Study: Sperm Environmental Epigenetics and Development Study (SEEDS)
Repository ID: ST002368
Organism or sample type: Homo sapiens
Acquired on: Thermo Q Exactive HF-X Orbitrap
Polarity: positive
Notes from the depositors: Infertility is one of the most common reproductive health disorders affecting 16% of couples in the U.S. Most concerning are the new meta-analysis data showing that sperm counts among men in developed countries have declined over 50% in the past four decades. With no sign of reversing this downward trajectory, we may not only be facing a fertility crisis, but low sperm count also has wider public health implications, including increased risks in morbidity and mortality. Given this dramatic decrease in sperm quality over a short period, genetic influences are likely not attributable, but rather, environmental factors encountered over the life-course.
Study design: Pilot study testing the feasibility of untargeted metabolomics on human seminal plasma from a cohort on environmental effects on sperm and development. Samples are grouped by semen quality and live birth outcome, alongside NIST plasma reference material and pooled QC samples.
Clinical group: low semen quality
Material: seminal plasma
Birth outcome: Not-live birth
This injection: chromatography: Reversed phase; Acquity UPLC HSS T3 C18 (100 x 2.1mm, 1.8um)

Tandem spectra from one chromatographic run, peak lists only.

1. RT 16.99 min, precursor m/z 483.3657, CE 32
67.9300=0.8; 80.9480=2.5; 115.0078=0.7; 120.8333=1.2; 120.8498=0.9; 302.7936=1.5; 388.7841=0.7; 483.3672=100.0

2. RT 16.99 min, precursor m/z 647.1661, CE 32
71.9023=3.6; 80.9480=1.9; 264.2703=5.4; 647.1664=100.0

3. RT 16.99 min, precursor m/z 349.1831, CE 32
80.9477=1.2; 139.0151=2.8; 200.8790=3.0; 201.8863=0.9; 215.0216=1.1; 216.8729=2.4; 218.8887=2.6; 256.8715=0.7; 272.9826=8.5; 302.7646=1.0; 302.8326=0.8; 302.9445=2.5; 320.9594=3.9; 335.0339=0.9; 338.9720=1.0; 349.1828=100.0

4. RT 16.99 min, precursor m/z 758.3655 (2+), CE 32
184.0738=67.0; 291.8069=11.4; 299.0621=8.3; 303.8028=8.1; 374.7325=15.0; 405.8730=19.4; 406.8798=8.8; 435.9197=14.4; 437.9273=12.9; 439.9173=37.5; 453.9215=12.3; 467.9160=9.2; 538.8707=8.6; 552.8630=10.1; 564.8458=9.0; 582.8821=12.2; 584.9056=14.4; 594.9025=24.6; 596.8953=35.7; 598.8901=100.0; 599.8922=26.6; 612.9071=40.3; 613.9028=11.3; 916.8312=23.6; 917.8427=14.1; 918.8379=8.0; 1492.0226=12.9; 1493.0037=11.4

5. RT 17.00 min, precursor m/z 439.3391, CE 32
76.9487=4.2; 80.9479=11.6; 95.0844=4.6; 132.9959=5.2; 160.9895=9.1; 175.0075=10.8; 176.9852=6.0; 184.0741=6.2; 189.0233=4.8; 191.0014=10.5; 339.1705=4.1; 341.1864=4.9; 343.1972=36.8; 361.2093=51.1; 375.2218=11.6; 379.2202=19.5; 439.3437=100.0

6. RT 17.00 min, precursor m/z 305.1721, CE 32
51.9402=13.4; 67.9349=22.8; 68.9426=4.8; 84.9375=5.7; 102.9480=6.0; 184.8642=6.0; 200.8579=5.1; 201.8654=24.8; 202.8734=57.9; 203.8801=22.2; 204.8844=3.3; 216.8888=10.4; 217.8580=9.0; 218.8683=76.0; 219.8748=25.3; 220.8840=100.0; 220.9342=3.6; 221.8846=10.1; 230.8675=7.9; 232.8836=4.4; 234.9008=15.0; 236.8761=4.1; 242.9042=12.0; 248.8778=3.4; 259.8416=4.0; 272.9530=5.1; 277.8513=5.4; 290.9624=28.2

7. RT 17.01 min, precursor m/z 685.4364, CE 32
172.1469=0.7; 184.0748=1.0; 217.0944=0.8; 312.0807=0.8; 317.2074=1.0; 337.8989=0.8; 452.2904=0.9; 685.4351=100.0

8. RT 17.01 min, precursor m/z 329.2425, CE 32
80.9477=0.8; 98.9843=8.6; 174.9909=1.4; 176.9899=0.7; 282.9340=0.6; 294.9585=0.7; 300.9485=0.7; 329.2431=100.0

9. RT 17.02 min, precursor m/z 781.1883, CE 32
118.1226=26.7; 184.0748=14.9; 563.8691=12.3; 781.1912=100.0

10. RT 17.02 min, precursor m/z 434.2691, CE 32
55.9347=81.4; 71.9292=45.4; 72.9373=87.0; 80.9480=35.0; 89.9403=32.3; 90.9475=55.3; 102.9475=26.5; 113.9769=42.8; 115.9550=29.6; 128.9638=47.4; 129.9718=41.6; 131.9845=20.8; 133.9662=24.1; 167.9829=30.4; 203.8756=22.4; 237.0790=63.5; 256.0795=19.3; 342.1959=82.0; 343.1932=23.5; 356.2117=29.8; 360.2097=100.0; 368.1962=21.2; 378.2127=31.6; 388.2280=65.1; 402.2334=74.3; 406.2398=51.1

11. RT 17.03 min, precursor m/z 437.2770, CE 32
66.9739=11.9; 80.9471=23.7; 158.9946=20.2; 170.9954=19.3; 173.0083=30.7; 174.9883=38.2; 177.0037=19.0; 189.0044=25.0; 341.1976=99.5; 359.2115=100.0; 373.2191=16.0; 377.2157=43.9

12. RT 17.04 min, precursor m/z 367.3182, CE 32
80.9481=100.0; 82.9453=59.4; 90.9773=49.1; 123.0284=41.0; 138.0559=60.4; 139.0591=49.5; 145.1013=42.0; 204.8740=45.9; 221.8828=39.9; 338.9350=95.6

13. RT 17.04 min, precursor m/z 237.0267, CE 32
71.0495=15.1; 73.0471=19.3; 76.9324=8.5; 82.9449=13.4; 90.9764=5.3; 91.0568=7.6; 93.9347=7.7; 94.9430=5.6; 106.9437=27.8; 107.0516=7.9; 108.9594=60.3; 120.9581=5.1; 122.9745=6.5; 126.9689=6.3; 148.9738=9.6; 150.9898=6.1; 158.9957=5.9; 160.9754=5.7; 161.0102=5.8; 190.9845=6.5; 191.0198=13.8; 204.9982=8.0; 207.0312=6.3; 207.0671=20.9; 209.0292=9.5; 222.9506=9.0; 223.0635=100.0; 225.0805=5.7

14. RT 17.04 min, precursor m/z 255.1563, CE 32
76.9329=19.6; 80.9482=39.1; 87.0812=29.1; 98.9840=12.3; 119.0669=5.3; 166.9451=6.6; 177.1242=6.4; 181.0847=5.4; 181.1211=6.9; 196.9564=9.6; 208.9769=6.0; 212.8795=25.9; 216.8905=8.0; 222.9926=7.4; 223.0951=13.2; 227.0221=9.6; 230.8905=10.2; 241.0373=19.0; 255.1570=100.0

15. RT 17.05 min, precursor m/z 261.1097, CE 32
202.8709=36.9; 217.0402=45.1; 218.8691=18.8; 219.8779=18.2; 220.8778=100.0; 247.0551=55.1

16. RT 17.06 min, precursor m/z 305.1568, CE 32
51.9403=5.0; 67.9350=7.2; 68.9425=1.3; 84.9374=2.2; 90.9765=1.4; 102.9483=1.8; 184.8638=1.2; 200.8566=1.6; 201.8657=8.5; 202.8734=21.3; 203.8806=6.9; 216.8894=2.9; 217.8596=2.3; 218.8685=26.8; 219.8748=10.0; 220.8840=33.4; 221.8858=2.9; 230.8652=2.5; 232.8830=1.8; 234.8986=5.6; 236.8781=1.2; 242.9049=4.5; 259.8420=1.2; 272.9539=1.8; 276.8540=1.4; 277.8542=2.5; 290.9615=9.8; 305.1580=100.0

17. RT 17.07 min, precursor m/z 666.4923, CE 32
74.0496=3.8; 264.2694=4.5; 270.2809=5.0; 666.4913=100.0

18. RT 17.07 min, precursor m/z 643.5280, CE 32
80.9475=5.1; 202.0942=3.5; 288.0741=3.5; 589.8107=3.5; 643.5349=100.0

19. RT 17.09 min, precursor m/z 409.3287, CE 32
409.3285=100.0

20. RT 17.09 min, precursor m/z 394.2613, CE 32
153.0215=8.9; 155.9956=37.0; 158.0111=53.4; 159.9913=6.3; 162.0053=6.5; 167.0375=11.3; 170.0113=92.5; 172.0272=33.8; 174.0060=59.4; 176.0232=8.6; 181.0531=17.8; 184.0274=100.0; 186.0428=17.9; 188.0219=55.4; 195.0676=18.4; 198.0431=56.7; 202.0378=24.1; 209.0812=13.7; 212.0582=24.3; 226.0733=16.7; 238.0738=7.6; 240.0892=26.1; 254.1057=26.5; 268.1211=11.0; 282.1399=17.6; 296.1521=27.0; 310.1683=12.1; 394.2626=81.3

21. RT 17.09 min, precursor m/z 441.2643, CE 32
146.9739=15.1; 148.9893=7.7; 162.9677=7.8; 171.0074=31.6; 175.0061=6.6; 183.0101=5.3; 184.0275=5.1; 185.0253=14.2; 189.0191=19.5; 199.0405=5.4; 202.9977=6.1; 309.1499=5.2; 315.1565=67.3; 363.1996=8.0; 365.2142=10.4; 367.2286=27.9; 385.2377=35.1; 393.2415=11.9; 395.2614=60.1; 413.2689=100.0; 427.2771=6.3

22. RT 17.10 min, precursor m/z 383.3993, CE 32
57.0699=21.6; 80.9479=51.5; 351.2557=92.1; 369.2694=100.0

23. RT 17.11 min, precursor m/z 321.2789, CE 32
55.0546=10.0; 67.0543=43.7; 69.0701=19.3; 81.0699=87.9; 83.0854=22.1; 93.0707=10.2; 95.0855=100.0; 97.1013=18.4; 107.0856=13.5; 109.1012=57.8; 111.1172=9.7; 121.1010=22.5; 123.1169=23.4; 131.0858=9.8; 135.1167=17.6; 137.1327=16.0; 149.1327=12.2; 151.1490=14.8; 165.1644=14.2; 173.1331=13.4; 187.1473=9.7; 204.8730=7.9; 206.8875=11.4; 222.8833=11.5; 271.2413=11.5; 289.2494=20.2; 303.3056=8.4; 306.9397=12.2

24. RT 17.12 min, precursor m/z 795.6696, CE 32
184.0742=100.0; 198.9324=64.0; 267.7419=61.5; 550.0466=69.3

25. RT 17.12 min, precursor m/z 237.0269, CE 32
71.0486=11.6; 73.0467=21.4; 76.9323=7.9; 82.9448=14.9; 89.0412=6.1; 90.9759=9.0; 91.0561=6.2; 93.9351=8.2; 94.9435=5.8; 106.9436=28.5; 107.0507=9.3; 108.9594=61.6; 116.9839=5.6; 118.9423=6.5; 122.9738=8.7; 148.9731=9.3; 150.9880=8.4; 160.9746=6.4; 161.0084=7.2; 189.0056=5.7; 191.0196=12.3; 205.0015=7.3; 207.0287=7.7; 207.0676=23.1; 209.0299=9.4; 222.9502=10.7; 223.0635=100.0; 225.0754=5.5

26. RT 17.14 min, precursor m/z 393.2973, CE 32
80.9474=1.9; 95.0861=2.3; 126.1223=1.8; 178.9003=1.8; 211.0793=1.8; 281.1729=3.2; 325.1494=2.4; 327.1754=2.3; 353.1753=3.4; 393.3016=100.0

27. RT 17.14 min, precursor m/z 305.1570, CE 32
51.9404=3.7; 67.9348=5.8; 83.9294=0.9; 84.9373=1.6; 90.9765=1.0; 102.9487=1.2; 184.8641=0.8; 200.8573=0.9; 201.8660=6.8; 202.8733=16.2; 203.8806=5.5; 216.8916=2.7; 217.8604=1.5; 218.8679=20.0; 219.8756=7.3; 220.8838=26.5; 221.8864=2.7; 230.8663=2.1; 232.8821=1.8; 234.8996=4.8; 236.8802=0.9; 242.9053=3.7; 259.8398=1.5; 272.9539=1.6; 276.8541=2.4; 277.8493=3.3; 290.9627=6.4; 305.1579=100.0

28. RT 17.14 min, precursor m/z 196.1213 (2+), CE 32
59.9408=12.6; 75.9354=36.6; 77.9511=11.0; 91.9309=7.9; 91.9669=5.3; 92.9381=9.6; 93.9463=29.2; 99.9349=7.2; 104.9631=8.5; 105.9317=5.9; 105.9486=7.3; 108.9581=7.5; 117.9463=23.5; 119.9618=20.0; 121.9412=13.0; 131.9617=15.0; 132.9587=14.4; 134.9510=9.1; 135.9562=100.0; 136.9540=33.2; 139.9513=8.2; 149.9727=26.9; 150.9692=13.9; 152.9589=8.8; 153.9671=18.7; 163.9528=20.8; 167.9828=21.0; 181.9620=38.3

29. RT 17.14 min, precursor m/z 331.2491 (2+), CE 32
57.0702=100.0; 71.0857=71.6; 81.0700=37.7; 83.0857=29.8; 85.1015=50.1; 95.0856=65.3; 97.1015=29.2; 98.9847=42.4; 109.1015=55.7; 173.0116=51.3; 187.0265=35.9; 189.0060=39.8; 191.0218=24.6; 201.0433=26.1; 203.0212=27.5; 209.0835=76.7; 210.0831=26.4; 211.0997=29.5; 213.9076=26.1; 216.8925=24.8; 239.2371=38.9; 268.9624=28.1; 269.9673=48.0; 324.1483=50.5; 326.1624=30.8; 327.1832=33.4; 328.1904=77.8; 360.2076=64.2

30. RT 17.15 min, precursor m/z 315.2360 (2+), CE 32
57.0699=68.3; 63.1190=36.3; 71.0859=62.2; 80.9475=72.8; 82.1174=36.9; 90.9770=42.7; 171.0046=81.6; 178.9004=47.5; 189.0116=52.3; 200.8884=52.9; 201.8933=76.9; 209.0816=41.5; 214.9079=100.0; 215.9098=44.0; 216.8869=36.8; 260.8849=46.0; 268.8724=48.1; 269.8723=95.9; 270.9686=58.0; 283.1276=49.0; 287.8772=60.4; 300.7594=84.9; 300.9193=63.6; 301.0566=69.1; 301.2597=42.5; 302.7654=57.7

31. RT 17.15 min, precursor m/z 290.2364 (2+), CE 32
55.2058=30.7; 57.0700=58.9; 67.9349=28.3; 70.9801=36.9; 71.0855=40.4; 80.9475=71.0; 82.9446=90.7; 84.9377=38.2; 88.0752=58.2; 89.0791=36.3; 106.0859=100.0; 107.0891=45.0; 108.0907=39.4; 109.8612=27.8; 141.9334=28.6; 173.1178=32.2; 190.8742=57.0; 199.8741=30.7; 203.8804=36.3; 206.8694=36.9; 208.8846=94.8; 217.8820=52.1; 218.8712=81.7; 219.8767=39.4; 233.1093=75.1; 248.9505=49.8; 260.9871=61.0; 261.8810=65.2

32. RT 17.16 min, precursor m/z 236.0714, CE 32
51.9403=17.3; 67.9348=13.7; 75.9356=14.0; 80.9481=19.5; 82.9448=17.2; 83.9297=23.9; 89.9518=8.8; 90.9772=11.6; 101.9404=14.6; 102.9482=10.1; 105.0335=12.6; 106.9439=13.3; 106.9643=14.2; 107.9616=100.0; 108.9596=18.8; 118.9432=12.2; 119.9515=13.6; 121.9770=9.1; 125.9717=38.5; 127.9691=15.6; 130.9429=23.3; 174.0057=66.3; 176.0216=42.1; 189.9576=18.6; 204.0217=10.2; 207.9677=30.5; 208.0492=9.5; 236.0736=18.6

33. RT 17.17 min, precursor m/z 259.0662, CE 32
67.9352=3.7; 80.9477=3.2; 82.9449=3.2; 167.0195=8.9; 170.1190=3.0; 183.0152=5.3; 185.0299=29.7; 197.0304=17.0; 201.0253=6.9; 201.8659=5.7; 213.0255=3.3; 215.0402=94.0; 215.8790=3.4; 218.8677=11.2; 219.8768=14.8; 227.0472=10.2; 231.0363=5.8; 245.0509=100.0; 245.1082=4.1

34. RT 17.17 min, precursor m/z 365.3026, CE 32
80.9475=7.8; 82.9449=2.8; 90.9765=4.1; 138.0551=3.5; 158.9650=3.2; 184.0736=6.9; 200.8578=4.7; 201.8632=2.4; 202.8728=24.8; 203.0527=3.8; 203.8771=4.7; 216.8917=2.5; 218.8680=49.8; 219.8710=7.7; 220.8847=19.1; 230.8670=4.3; 302.8011=3.5; 318.9200=16.2; 319.9228=2.6; 333.1553=2.5; 336.9315=74.5; 337.9335=11.7; 350.9482=2.3; 365.3028=100.0

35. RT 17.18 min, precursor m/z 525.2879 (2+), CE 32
80.9471=4.5; 81.0688=2.3; 83.0850=3.7; 88.0395=17.8; 89.0417=2.4; 90.9752=2.0; 95.0851=3.2; 97.1006=2.2; 98.9837=3.3; 104.1068=2.3; 106.0495=12.8; 107.0528=2.8; 109.1003=2.9; 123.1135=2.2; 155.0108=12.7; 156.0128=3.1; 184.0718=3.6; 266.2559=7.7; 268.9590=2.9; 339.2875=14.2; 340.2928=61.7; 353.2833=5.1; 419.2522=3.1; 420.2568=9.5; 496.9060=3.7; 507.2811=3.0; 525.2809=100.0

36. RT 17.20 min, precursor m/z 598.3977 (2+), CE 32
89.0593=1.1; 105.0339=1.8; 280.9516=0.9; 290.7951=1.1; 291.8090=1.8; 302.7976=1.6; 331.8037=1.1; 405.8745=2.3; 423.8972=1.5; 435.9240=2.9; 439.9179=3.0; 453.9266=3.4; 512.8542=1.5; 538.8854=1.2; 598.3993=100.0; 1173.8302=10.5; 1174.7831=5.5

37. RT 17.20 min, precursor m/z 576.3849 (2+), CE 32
80.9476=2.0; 81.0699=2.5; 83.0849=1.3; 89.0598=1.1; 95.0847=3.6; 97.1004=1.1; 109.1004=1.6; 116.8220=0.8; 135.1173=1.3; 157.0827=3.6; 215.8391=1.2; 256.9387=1.2; 263.1671=0.9; 263.2338=1.4; 264.2678=1.3; 302.7801=1.3; 438.7362=0.8; 441.2859=1.5; 442.3000=1.1; 504.7670=0.9; 576.3768=100.0; 1129.7894=12.9; 1130.7537=7.9

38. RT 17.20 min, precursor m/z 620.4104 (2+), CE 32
330.0068=2.7; 336.9464=2.8; 339.2466=2.9; 354.9509=4.8; 457.6413=2.1; 620.4039=100.0; 1130.3737=2.6; 1217.7963=9.4; 1218.8173=4.8

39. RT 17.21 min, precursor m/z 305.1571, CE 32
51.9402=4.4; 67.9349=8.4; 68.9428=1.5; 84.9376=2.5; 90.9765=1.7; 102.9482=1.9; 200.8578=1.4; 201.8656=9.9; 202.8734=23.5; 203.8796=7.3; 216.8892=3.6; 217.8601=2.5; 218.8680=27.2; 219.8748=9.2; 220.8837=36.3; 221.8853=3.7; 230.8672=3.1; 232.8845=2.2; 234.9005=5.5; 236.8777=1.3; 242.9052=4.4; 258.8436=1.6; 259.8419=1.9; 272.9539=1.7; 276.8534=1.7; 277.8511=3.1; 290.9632=10.4; 305.1579=100.0

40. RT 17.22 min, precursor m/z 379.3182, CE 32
61.0308=10.5; 80.9480=15.6; 90.9768=13.2; 176.9790=9.6; 184.0740=21.2; 200.0656=8.6; 347.1674=28.9; 379.3223=100.0

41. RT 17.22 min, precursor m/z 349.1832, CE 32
80.9481=1.6; 139.0163=1.6; 200.8806=3.3; 216.8739=2.4; 218.8879=2.8; 272.9816=6.0; 302.9457=3.2; 320.9613=4.6; 321.1566=0.8; 349.1826=100.0

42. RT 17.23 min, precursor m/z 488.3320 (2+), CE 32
69.0452=1.3; 80.9484=3.8; 100.7639=1.5; 158.9650=2.0; 250.2505=1.6; 302.7992=1.9; 315.9520=1.5; 488.3328=100.0; 953.6749=20.2; 954.6710=8.7

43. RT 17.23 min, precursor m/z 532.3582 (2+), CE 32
80.9477=5.2; 82.9452=3.7; 98.9045=3.0; 105.0328=7.3; 113.1070=5.9; 223.1555=3.4; 237.0763=3.6; 262.2540=5.9; 360.4583=2.9; 532.3559=100.0; 604.1579=3.2; 1041.7549=14.8; 1042.7174=9.0

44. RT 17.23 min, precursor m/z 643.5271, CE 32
80.9477=2.3; 102.0272=2.4; 106.0413=1.8; 264.2687=6.5; 643.5308=100.0

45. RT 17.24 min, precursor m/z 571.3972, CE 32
142.8359=0.9; 142.8627=0.6; 203.0530=1.1; 571.3971=100.0

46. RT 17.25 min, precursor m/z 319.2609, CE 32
51.9403=10.7; 67.9350=14.0; 84.9378=14.7; 102.9484=8.1; 144.9953=3.3; 145.9671=3.3; 184.8643=4.6; 199.8880=3.9; 200.8575=3.3; 201.8633=17.2; 202.8732=59.0; 203.8780=20.0; 204.8841=3.3; 216.8901=10.5; 217.8575=3.6; 218.8678=65.6; 219.8696=18.8; 220.8840=100.0; 221.8849=12.5; 230.8669=7.1; 232.8842=5.7; 234.8991=13.6; 242.9061=5.9; 286.9339=3.9; 291.9527=3.3; 304.9413=30.7; 305.9443=8.4

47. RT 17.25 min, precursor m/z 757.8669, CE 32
184.0731=100.0; 439.9073=33.6; 453.9343=25.6; 598.8928=36.4

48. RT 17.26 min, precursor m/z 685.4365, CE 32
80.9478=1.5; 86.0967=1.3; 500.4493=1.2; 501.4465=1.8; 625.4399=1.6; 685.4348=100.0

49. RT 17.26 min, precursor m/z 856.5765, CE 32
80.9481=25.0; 184.0734=100.0; 260.7906=19.8; 261.7045=20.8; 769.4872=33.2

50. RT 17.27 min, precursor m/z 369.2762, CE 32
57.0700=2.7; 80.9477=8.9; 81.0691=4.2; 95.0849=3.9; 100.9414=2.8; 106.0110=2.3; 109.1008=5.8; 123.1163=5.2; 133.1006=3.9; 135.1170=5.6; 147.1160=6.1; 161.1301=6.5; 200.8810=5.3; 216.8776=3.2; 218.8841=2.9; 229.1939=2.9; 302.9426=4.5; 310.2792=4.6; 320.9569=5.6; 369.2733=100.0

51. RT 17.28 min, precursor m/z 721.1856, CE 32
125.0014=6.4; 184.0732=60.4; 185.0758=10.8; 231.0903=7.1; 721.1882=100.0
